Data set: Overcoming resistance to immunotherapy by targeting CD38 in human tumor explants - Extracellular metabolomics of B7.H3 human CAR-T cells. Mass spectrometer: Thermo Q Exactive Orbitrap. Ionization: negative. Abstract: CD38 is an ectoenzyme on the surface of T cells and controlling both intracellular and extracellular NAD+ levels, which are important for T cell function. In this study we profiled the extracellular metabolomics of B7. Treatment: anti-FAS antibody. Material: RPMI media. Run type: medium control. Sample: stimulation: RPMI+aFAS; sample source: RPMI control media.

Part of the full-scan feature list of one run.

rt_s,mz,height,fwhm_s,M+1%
189,353.019,6.1e5,13,-
189,245.093,3.8e5,16,-
189,526.185,3.4e5,36,44
189,176.038,3.3e5,18,-
189,777.182,3.3e5,13,44
190,353.071,1.8e6,16,20
190,88.264,4.9e5,9,-
190,365.081,4.2e5,21,19
190,353.084,3.9e5,14,-
190,649.000,3.0e5,14,42
190,218.093,2.4e5,18,-
190,83.014,2.4e5,6,-
191,79.957,2.3e5,20,-
191,707.108,2.3e5,10,40
192,729.089,2.3e6,13,49
192,328.151,1.3e6,31,17
192,123.902,7.5e5,14,-
192,125.900,3.2e5,12,-
192,105.936,2.2e5,17,-
192,154.014,2.1e5,14,-
193,100.985,1.2e6,230,-
193,415.023,6.1e5,18,27
193,177.018,3.9e5,14,23
193,354.029,3.6e5,15,-
193,132.056,3.5e5,8,-
193,527.014,3.0e5,22,-
195,356.057,6.3e5,16,-
195,391.005,5.4e5,18,27
195,285.025,3.8e5,12,-
196,705.160,1.5e6,17,39
196,130.931,2.6e5,16,-
196,114.936,2.0e5,16,-
197,83.014,1.6e6,9,-
197,226.018,3.2e5,15,-
197,132.868,2.7e5,17,-
198,300.108,2.3e5,22,-
199,189.068,9.5e5,35,-
199,379.143,5.6e5,42,22
202,242.012,5.7e5,14,15
202,199.025,3.7e5,28,-
203,166.998,1.9e6,14,8
203,257.030,8.9e5,15,13
203,223.024,5.1e5,20,14
203,144.066,5.0e5,25,-
203,565.122,3.6e5,30,-
203,152.986,2.1e5,13,-
204,203.002,3.4e5,13,-
205,135.030,8.5e5,12,-
205,217.035,5.1e5,16,-
206,117.019,6.2e5,13,-
206,238.072,6.1e5,16,15
206,161.009,3.8e5,11,-
209,124.991,6.2e5,12,-
209,247.544,2.3e5,28,-
209,276.931,2.2e5,138,-
210,133.042,4.7e5,30,-
210,168.030,2.8e5,20,-
210,287.088,2.2e5,16,-
211,218.997,2.5e5,11,-
211,139.076,2.4e5,14,-
213,369.044,3.7e5,33,24
213,256.092,2.8e5,21,-
213,383.060,2.6e5,16,-
213,147.030,2.4e5,21,-
216,299.041,2.6e5,20,-
218,357.101,2.2e6,34,-
218,228.051,1.1e6,20,10
218,227.067,7.3e5,14,14
218,203.020,4.3e5,16,-
218,212.002,3.0e5,12,-
219,255.088,2.0e6,22,-
219,87.045,1.4e6,22,5
219,198.954,5.4e5,157,-
219,126.019,2.8e5,15,-
219,193.062,2.6e5,19,-
219,169.014,2.3e5,23,-
220,145.014,1.4e6,31,-
220,137.035,1.4e6,17,7
220,138.056,9.2e5,23,7
220,232.924,8.9e5,3,-
220,154.947,6.6e5,6,-
220,130.041,6.4e5,5,-
220,120.056,5.4e5,5,-
220,184.061,3.2e5,19,-
220,162.960,3.2e5,131,-
220,165.055,2.9e5,17,-
220,144.057,2.6e5,7,-
220,160.051,2.5e5,3,-
220,313.056,2.5e5,26,-
220,243.051,2.3e5,20,-
220,105.046,2.3e5,6,-
220,173.046,2.3e5,6,-
220,82.030,2.2e5,19,-
220,119.025,2.1e5,9,-
220,194.940,2.1e5,9,-
222,132.056,2.3e6,3,-
222,145.052,1.9e6,5,-
222,178.047,1.7e6,28,21
222,121.052,1.5e6,3,-
222,131.036,1.2e6,5,-
222,171.067,1.1e6,3,-
222,163.062,1.1e6,3,-
222,148.051,1.0e6,3,-
222,109.040,9.1e5,6,-
222,157.052,8.5e5,3,-
222,122.036,7.9e5,5,-
222,159.067,7.8e5,5,-
222,133.052,7.6e5,3,-
222,118.041,6.8e5,3,-
222,136.051,6.7e5,5,-
222,134.036,6.5e5,5,-
222,175.062,5.9e5,3,-
222,108.020,5.4e5,5,-
222,189.078,4.9e5,3,-
222,149.047,4.6e5,15,-
222,150.067,4.5e5,5,-
222,162.067,4.5e5,5,-
222,198.078,4.2e5,5,-
222,147.066,4.2e5,17,-
222,202.073,4.2e5,5,-
222,186.078,4.2e5,5,-
222,177.078,3.9e5,5,-
222,187.062,3.7e5,5,-
222,173.083,3.7e5,5,-
222,221.030,3.6e5,28,-
222,172.063,3.5e5,5,-
222,216.089,3.4e5,6,-
222,201.078,3.3e5,5,-
222,210.078,3.1e5,5,-
222,200.094,3.1e5,5,-
222,124.051,3.0e5,15,-
222,135.056,3.0e5,62,-
222,122.967,2.9e5,167,-
222,214.073,2.8e5,5,-
222,228.089,2.7e5,5,-
222,185.083,2.6e5,7,-
222,179.057,2.6e5,6,-
222,91.030,2.5e5,88,-
222,138.067,2.0e5,5,-
224,194.046,8.3e5,14,12
225,345.126,6.2e5,12,15
225,350.018,4.3e5,17,-
225,247.046,3.7e5,24,-
225,190.048,3.2e5,13,-
225,122.061,2.8e5,16,-
225,398.090,2.5e5,13,-
226,204.033,1.7e6,20,8
226,166.051,8.7e5,16,-
226,368.028,2.3e5,16,-
227,101.024,2.5e6,12,4
227,177.022,1.1e6,21,8
227,248.997,6.3e5,17,11
227,115.003,5.7e5,23,-
227,133.992,5.5e5,14,-
227,230.038,4.9e5,26,16
227,126.056,4.3e5,24,-
227,203.002,3.8e5,16,-
227,358.105,3.5e5,35,-
227,306.079,2.6e5,8,-
227,83.014,2.5e5,14,-
228,73.029,6.8e5,12,-
228,359.043,2.6e5,10,-
228,420.992,2.3e5,29,-
231,229.000,2.7e5,16,-
232,99.009,2.1e6,12,5
232,185.009,6.5e5,19,-
232,125.035,4.6e5,17,-
232,164.035,2.8e5,22,-
233,218.067,6.2e5,15,10
233,180.030,4.9e5,31,-
233,122.025,3.2e5,251,-
233,174.077,3.0e5,24,-
234,132.057,1.0e6,5,-
234,171.067,5.9e5,5,-
234,157.052,4.8e5,5,-
234,232.924,4.7e5,5,-
234,163.062,4.0e5,5,-
237,198.992,2.4e5,14,-
238,175.025,8.1e5,22,8
238,355.074,4.4e5,29,-
238,117.019,4.3e5,16,-
238,154.014,3.9e5,21,-
239,333.091,1.5e6,37,18
239,136.040,3.3e5,33,-
240,182.046,5.6e5,33,-
241,196.025,2.3e5,34,-
241,188.035,2.2e5,17,-
241,116.050,2.1e5,19,-
242,400.112,3.6e5,36,-
244,157.077,6.3e5,36,-
245,127.003,9.6e5,24,-
245,153.067,7.8e5,28,-
245,222.077,5.1e5,27,-
245,188.093,3.2e5,37,-
245,349.004,2.9e5,16,-
245,248.973,2.5e5,167,-
246,245.030,2.4e6,20,-
246,232.924,7.5e5,5,-
246,383.092,4.7e5,39,-
246,451.090,3.5e5,30,21
